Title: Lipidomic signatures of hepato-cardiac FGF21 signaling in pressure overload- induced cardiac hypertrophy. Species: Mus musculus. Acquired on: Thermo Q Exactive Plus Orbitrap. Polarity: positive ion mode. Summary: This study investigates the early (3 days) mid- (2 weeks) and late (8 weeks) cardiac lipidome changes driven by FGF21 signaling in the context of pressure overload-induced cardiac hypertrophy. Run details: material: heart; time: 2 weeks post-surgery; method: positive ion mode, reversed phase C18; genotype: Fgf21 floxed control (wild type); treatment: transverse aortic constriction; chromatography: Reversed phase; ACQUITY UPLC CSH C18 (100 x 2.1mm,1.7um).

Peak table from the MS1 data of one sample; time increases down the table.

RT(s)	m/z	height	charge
341	199.490	1.1e5	-
341	201.767	1.0e5	-
341	805.813	9.2e4	-
341	369.427	8.9e4	-
341	936.650	8.6e4	-
341	297.242	8.0e4	-
341	914.637	7.8e4	-
341	827.478	7.4e4	-
341	256.299	7.2e4	-
341	432.237	7.2e4	-
341	939.677	7.0e4	-
342	783.563	1.7e6	-
342	746.512	8.1e5	-
342	649.519	6.4e5	1
342	784.585	6.1e5	1
342	848.542	2.9e5	1
342	844.523	2.4e5	1
342	648.481	2.0e5	1
342	704.523	1.8e5	-
342	404.409	1.5e5	-
342	399.250	1.5e5	-
342	865.548	1.4e5	-
342	196.133	1.1e5	-
342	486.354	1.1e5	-
342	893.600	1.1e5	-
342	894.601	1.0e5	-
342	158.096	8.9e4	-
342	165.091	7.6e4	-
342	184.985	7.5e4	-
342	195.239	7.2e4	-
343	828.550	1.5e6	1
343	767.578	3.1e5	-
343	416.300	8.7e4	-
343	950.665	7.8e4	-
344	510.370	3.8e5	3
344	765.052	2.8e5	1
344	195.122	1.7e5	-
344	786.527	1.5e5	-
344	388.253	1.4e5	-
344	866.627	1.3e5	-
344	198.148	9.4e4	-
344	512.415	9.3e4	-
344	476.321	7.3e4	-
344	851.250	7.0e4	-
344	715.574	6.6e5	1
344	779.540	4.5e5	-
344	935.646	1.6e5	-
344	222.148	1.2e5	-
344	383.280	1.0e5	-
344	344.242	7.6e4	-
344	374.341	6.9e4	-
345	802.536	3.3e5	1
345	949.663	1.2e5	-
345	907.617	1.1e5	-
345	162.127	9.2e4	-
345	816.611	9.0e4	-
346	688.491	5.4e5	1
346	732.497	1.9e5	1
346	772.527	1.3e5	-
346	800.591	1.1e5	-
346	794.508	1.1e5	-
346	829.537	9.7e4	-
346	226.180	9.1e4	-
346	682.541	7.6e4	-
347	664.527	2.6e5	1
347	741.551	2.6e5	1
347	337.273	1.5e5	-
347	412.793	1.2e5	-
348	792.578	7.3e5	1
348	769.499	6.8e5	1
348	824.578	6.6e5	1
348	814.605	5.9e5	-
348	854.566	4.5e5	1
348	890.637	4.0e5	1
348	734.578	3.7e5	1
348	838.605	3.3e5	1
348	834.619	3.0e5	1
348	848.637	2.9e5	1
348	877.625	1.6e5	-
348	572.524	1.6e5	-
348	811.602	1.4e5	-
348	460.268	1.0e5	-
348	474.284	7.1e4	-
350	517.902	9.2e5	2
350	169.170	8.2e5	-
350	738.542	5.2e5	1
350	1034.797	3.6e5	1
350	840.550	3.3e5	1
350	426.320	1.9e5	-
350	742.479	1.1e5	-
350	815.540	1.1e5	-
350	852.637	9.5e4	-
350	183.101	8.4e4	-
350	378.248	6.9e4	-
351	184.073	1.5e6	-
351	171.185	1.0e6	1
351	718.538	9.6e5	1
351	171.149	5.9e5	-
351	774.565	2.3e5	1
351	752.559	1.7e5	1
353	866.589	1.6e5	1
353	345.603	1.5e5	3
353	180.138	1.1e5	-
353	823.602	1.1e5	-
353	526.292	7.9e4	-
354	613.518	9.9e5	1
354	890.575	6.8e5	1
354	873.547	3.2e5	1
354	904.591	1.4e5	-
354	846.597	1.3e5	-
354	836.556	1.1e5	-
354	327.007	1.1e5	-
354	468.389	1.1e5	-
355	525.045	6.9e5	3
355	760.585	3.7e5	1
355	627.534	2.2e5	1
355	885.493	1.9e5	-
355	313.273	1.5e5	-
355	811.026	1.3e5	-
355	884.495	1.2e5	-
355	852.610	1.1e5	-
355	614.484	9.4e4	-
355	327.252	8.4e4	-
355	714.544	7.8e4	-
356	787.061	5.6e5	2
356	394.286	1.9e5	-
356	801.539	1.6e5	2
356	782.333	1.3e5	-
356	853.614	9.5e4	-
356	1236.302	9.4e4	-
356	226.120	8.2e4	-
357	780.538	4.2e5	-
357	195.766	3.6e5	-
357	810.526	3.3e5	1
357	810.599	2.3e5	-
357	1201.808	2.3e5	2
357	1195.330	2.0e5	1
357	805.049	1.8e5	-
357	195.763	1.7e5	-
357	811.028	1.6e5	-
357	781.849	1.4e5	-
357	794.058	1.1e5	-
357	394.537	1.1e5	-
357	599.503	1.1e5	-
357	603.525	8.6e4	-
357	866.521	7.4e4	-
357	722.512	3.0e5	1
357	195.122	1.8e5	-
357	1192.823	1.2e5	-
357	886.494	1.1e5	-
357	899.646	1.1e5	-
357	1004.760	9.8e4	-
357	410.761	7.5e4	-
358	820.523	4.5e5	1
358	742.575	4.1e5	1
358	838.536	3.3e5	1
358	1496.065	1.5e5	1
358	782.808	1.1e5	-
358	783.282	1.0e5	-
358	761.568	1.0e5	-
358	1184.839	8.5e4	-
359	851.633	3.3e5	1
359	826.607	3.2e5	1
359	1195.833	2.4e5	1
361	426.320	2.4e5	2
361	153.138	2.0e5	-
361	1024.677	1.5e5	1
361	915.677	1.1e5	-
361	872.539	1.1e5	-
361	850.594	1.1e5	-
362	746.512	1.9e6	-
362	195.122	1.6e5	-
362	290.159	8.5e4	-
363	840.621	1.6e6	1
363	169.170	8.2e5	-
363	458.471	1.1e5	-
363	889.528	7.2e4	-
364	751.583	1.5e6	1
364	788.557	1.0e6	1
364	376.294	6.6e5	2
364	745.585	2.2e5	1
364	836.518	1.3e5	1
364	916.682	8.9e4	-
364	364.232	7.6e4	-
364	768.495	7.5e4	-
364	348.325	7.2e4	-
364	224.128	1.4e6	-
364	786.503	5.8e5	1
364	691.575	1.9e5	1
364	623.503	1.7e5	1
364	890.637	8.6e4	-
364	418.279	8.5e4	-
364	390.248	7.1e4	-
366	171.185	9.4e5	-
366	760.490	1.1e5	-
366	772.586	1.0e5	-
366	908.616	7.8e4	-
366	704.515	7.0e4	-
368	741.563	7.1e5	-
368	164.143	4.3e5	-
368	353.291	3.6e5	2
368	777.613	3.0e5	1
368	195.122	1.8e5	-
368	486.502	1.4e5	-
369	186.058	5.4e5	-
370	563.503	5.7e5	-
370	589.518	5.5e5	1
370	339.288	5.0e5	-
370	812.518	3.5e5	1
370	882.578	3.2e5	1
370	877.642	3.2e5	1
370	802.607	3.2e5	-
370	718.582	3.2e5	-
370	798.503	2.6e5	-
370	866.573	2.2e5	1
370	838.570	2.2e5	1
370	482.404	1.3e5	-
370	318.190	1.2e5	-
370	424.362	1.2e5	-
370	874.641	1.2e5	-
370	849.548	1.2e5	-
370	1181.750	9.6e4	-
371	740.559	1.7e6	-
371	601.518	1.5e6	1
371	714.543	4.9e5	-
371	844.582	4.5e5	-
371	824.541	2.6e5	-
371	627.534	2.3e5	-
371	649.518	2.1e5	-
371	752.543	2.0e5	1
371	728.560	1.5e5	-
371	786.527	1.5e5	-
371	230.247	1.1e5	-
371	841.570	1.1e5	1
371	402.284	1.0e5	-
371	796.527	1.0e5	-
371	626.522	9.5e4	-
371	286.310	9.5e4	-
371	422.274	9.4e4	-
371	170.096	9.2e4	-
371	362.216	9.1e4	-
371	463.991	9.0e4	-
371	302.304	8.6e4	-
371	366.248	8.5e4	-
371	432.295	8.2e4	-
371	863.626	7.2e4	-
373	167.154	1.1e6	-
373	385.273	1.1e6	-
373	584.297	9.1e5	-
373	823.557	8.5e5	-
373	731.541	8.4e5	-
373	690.543	6.5e5	-
373	566.287	5.8e5	-
373	695.484	4.8e5	2
373	178.122	1.9e5	-
373	374.253	1.1e5	-
373	388.268	9.4e4	-
375	1406.140	1.1e6	1
375	820.581	1.0e6	1
375	185.076	4.4e5	-
379	807.315	1.2e6	-
379	202.015	1.9e5	-
380	791.578	1.6e6	-
380	911.560	9.7e5	-
380	805.576	9.2e5	-
380	560.902	5.5e5	-
380	188.108	4.0e5	-
381	201.763	1.6e6	-
381	716.558	1.3e6	-
381	805.812	1.1e6	-
381	202.017	5.4e5	-
381	188.221	2.2e5	-
382	764.557	1.5e6	1
382	520.508	6.4e5	-
382	201.515	4.9e5	-
383	721.587	5.8e5	-
383	226.120	3.2e5	-
387	718.537	1.1e6	-
387	781.558	4.6e5	-
388	829.554	1.7e6	-
388	831.572	1.3e6	-
388	304.299	5.2e5	1
388	817.591	4.5e5	-
388	584.297	2.8e5	-
388	204.975	1.3e5	-
390	791.541	5.3e5	-
390	722.511	4.4e5	-
390	204.855	3.5e5	-
390	204.977	2.2e5	-
390	204.980	1.1e5	-
390	780.554	8.9e5	-
390	171.185	7.1e5	-
390	204.852	2.2e5	-
390	776.579	1.8e5	-
390	768.553	1.6e5	-
390	178.159	1.3e5	-
390	438.378	1.3e5	-
390	205.105	9.6e4	-
391	854.563	1.3e6	1
391	828.530	4.4e5	1
391	814.536	3.8e5	-
391	811.588	2.5e5	-
391	228.232	1.8e5	-
391	482.404	1.5e5	-
391	208.270	1.4e5	-
391	715.508	1.2e5	-
391	208.268	1.0e5	-
391	425.655	9.2e4	-
392	224.128	1.1e6	-
392	577.518	7.6e5	1
392	690.544	3.5e5	-
392	740.557	2.2e5	-
392	698.558	1.9e5	-
392	344.227	1.8e5	-
392	204.983	1.6e5	-
392	843.604	1.5e5	-
392	283.174	1.2e5	-
392	575.503	1.1e5	-
392	210.196	8.6e4	-
392	329.004	8.5e4	-
393	171.149	4.6e5	-
393	195.122	1.6e5	-
393	369.428	9.0e4	-
393	282.278	8.8e4	-
393	158.096	8.0e4	-
393	179.106	7.6e4	-
394	440.330	3.2e5	3
394	399.250	1.6e5	-
394	798.600	1.5e5	-
394	388.253	1.4e5	-
394	425.320	1.3e5	-
394	153.091	1.0e5	-
394	156.138	9.8e4	-
394	208.638	7.0e4	-
395	752.521	1.1e6	1
395	890.638	9.2e5	1
395	796.578	2.3e5	-
395	691.546	2.0e5	-
395	514.534	1.6e5	-
395	819.573	1.6e5	-
395	240.243	1.5e5	-
395	389.396	1.4e5	-
395	949.663	1.3e5	1
395	460.269	1.1e5	-
395	751.571	1.1e5	-
395	270.315	1.1e5	-
395	372.222	9.9e4	-
395	205.336	8.7e4	-
395	318.315	8.3e4	-
395	652.488	8.3e4	-
395	168.102	7.2e4	-
396	659.491	7.5e5	2
396	672.496	3.0e5	1
396	199.180	1.7e5	-
396	895.615	1.7e5	-
396	890.614	1.7e5	1
396	486.355	1.2e5	-
396	180.138	1.1e5	-
396	777.525	1.0e5	-
396	432.279	9.0e4	-
396	332.206	8.8e4	-
396	205.337	7.8e4	-
397	774.543	6.3e5	1
397	923.648	5.3e5	1
397	239.148	1.9e5	-
397	338.341	1.8e5	-
397	419.315	1.5e5	-
397	424.362	1.3e5	-
397	923.623	9.8e4	-
397	222.148	9.0e4	-
398	858.523	8.1e5	1
398	589.518	4.0e5	1
398	439.996	3.4e5	-
398	747.543	3.0e5	1
398	661.528	3.0e5	1
398	274.273	2.5e5	-
398	864.602	2.0e5	1
398	415.211	1.8e5	-
398	1317.974	1.4e5	-
398	526.431	1.2e5	-
398	327.007	1.1e5	-
398	616.463	1.1e5	-
398	360.237	8.8e4	-
400	804.592	8.7e5	1
400	536.165	7.8e5	1
400	865.624	6.8e5	-
400	850.604	3.7e5	-
400	937.664	3.3e5	1
400	368.424	2.1e5	-
400	678.543	2.1e5	-
400	816.553	2.0e5	-
400	195.122	1.3e5	-
400	876.622	1.3e5	1
400	894.548	1.2e5	-
400	704.515	1.1e5	-
400	152.070	1.0e5	-
400	173.201	9.2e4	-
400	172.189	7.8e4	-
400	337.273	7.0e4	-
401	169.170	6.6e5	1
